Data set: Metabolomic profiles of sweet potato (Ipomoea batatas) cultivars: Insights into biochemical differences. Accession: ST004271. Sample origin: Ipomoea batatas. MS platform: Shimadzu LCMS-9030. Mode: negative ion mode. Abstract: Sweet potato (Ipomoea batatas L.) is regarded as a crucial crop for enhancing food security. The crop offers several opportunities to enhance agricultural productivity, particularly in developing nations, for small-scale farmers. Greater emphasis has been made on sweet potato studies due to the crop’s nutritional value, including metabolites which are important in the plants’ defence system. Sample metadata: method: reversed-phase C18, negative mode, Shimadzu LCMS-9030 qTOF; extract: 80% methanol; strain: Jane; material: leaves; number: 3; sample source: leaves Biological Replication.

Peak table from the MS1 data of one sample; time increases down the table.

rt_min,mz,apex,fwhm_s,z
3.74,598.082,1.1e3,4,-
3.74,441.141,3.3e3,3,1
3.74,425.112,3.1e3,3,1
3.74,605.147,2.6e3,6,-
3.74,413.146,2.3e3,3,1
3.74,526.111,2.0e3,3,1
3.74,615.235,1.9e3,4,-
3.74,635.141,1.6e3,3,-
3.74,557.113,1.4e3,3,2
3.74,345.099,1.4e3,3,-
3.74,530.125,1.3e3,4,2
3.74,481.140,1.2e3,2,-
3.74,577.150,1.2e3,2,-
3.74,507.151,1.2e3,3,-
3.74,647.159,1.1e3,3,-
3.74,659.127,1.1e3,4,-
3.75,553.206,2.8e3,3,1
3.75,663.176,2.2e3,2,1
3.75,601.161,1.6e3,3,-
3.75,621.167,1.4e3,1,-
3.75,772.178,1.4e3,4,2
3.75,604.134,1.3e3,6,-
3.75,977.201,1.0e3,6,-
3.75,515.252,2.2e3,1,-
3.75,393.039,2.2e3,2,-
3.75,773.186,2.1e3,2,2
3.75,439.145,2.1e3,1,-
3.75,297.098,1.9e3,2,-
3.75,715.135,1.2e3,2,-
3.75,809.202,1.1e3,3,-
3.75,723.156,1.1e3,2,-
3.75,648.148,1.1e3,1,-
3.76,498.119,3.8e3,2,-
3.76,403.068,1.8e3,3,-
3.76,875.202,1.8e3,4,1
3.76,857.204,1.5e3,5,-
3.76,383.138,1.5e3,2,-
3.76,599.145,1.5e3,3,1
3.76,539.120,1.3e3,5,-
3.76,567.137,1.1e3,3,-
3.76,357.063,1.1e3,2,-
3.76,427.183,2.9e3,2,1
3.76,573.057,2.4e3,4,-
3.76,819.219,2.3e3,2,-
3.76,793.205,2.1e3,2,1
3.76,808.211,2.0e3,2,1
3.76,707.152,1.9e3,2,-
3.76,558.120,1.7e3,3,2
3.76,899.174,1.6e3,4,1
3.76,883.225,1.5e3,2,-
3.76,985.213,2.6e3,3,1
3.76,941.240,1.7e3,3,-
3.76,883.233,1.3e3,5,-
3.76,519.230,1.1e3,6,-
3.77,763.211,4.2e3,2,1
3.77,823.241,2.7e3,8,1
3.77,906.190,1.5e3,2,1
3.77,779.225,1.4e3,3,1
3.77,881.183,1.2e3,2,1
3.77,515.486,4.2e3,9,-
3.77,513.035,1.4e3,6,-
3.77,738.172,1.3e3,5,-
3.78,516.587,3.7e3,9,-
3.78,515.534,2.9e3,1,-
3.78,335.078,2.1e3,6,-
3.78,516.986,2.0e3,10,-
3.78,517.371,1.1e3,2,-
3.78,821.234,4.1e3,5,-
3.78,516.396,3.9e3,7,-
3.78,354.014,1.3e3,2,-
3.79,516.314,3.6e3,8,-
3.79,512.919,1.2e3,4,-
3.79,518.675,1.1e3,7,-
3.79,516.637,3.9e3,8,1
3.79,257.056,3.2e3,10,2
3.79,516.422,2.6e3,4,1
3.79,518.214,2.1e3,6,-
3.79,517.759,2.1e3,9,1
3.79,517.731,2.0e3,10,-
3.79,516.931,1.7e3,8,3
3.79,512.949,1.5e3,2,-
3.79,516.343,3.9e3,6,-
3.79,516.367,3.6e3,6,2
3.79,517.091,2.7e3,9,2
3.79,517.514,1.8e3,7,-
3.80,516.717,4.1e3,9,3
3.80,516.744,3.7e3,9,-
3.80,516.805,3.5e3,9,1
3.80,517.297,2.2e3,5,-
3.80,514.788,1.3e3,2,-
3.80,516.529,2.9e3,8,-
3.80,352.959,1.0e3,2,-
3.80,517.319,1.0e3,5,-
3.81,516.078,3.4e3,6,-
3.81,135.045,3.0e3,8,-
3.81,517.018,2.1e3,8,-
3.81,353.195,1.4e3,2,-
3.81,517.342,1.2e3,6,-
3.81,681.078,1.0e3,5,-
3.81,516.615,3.9e3,8,1
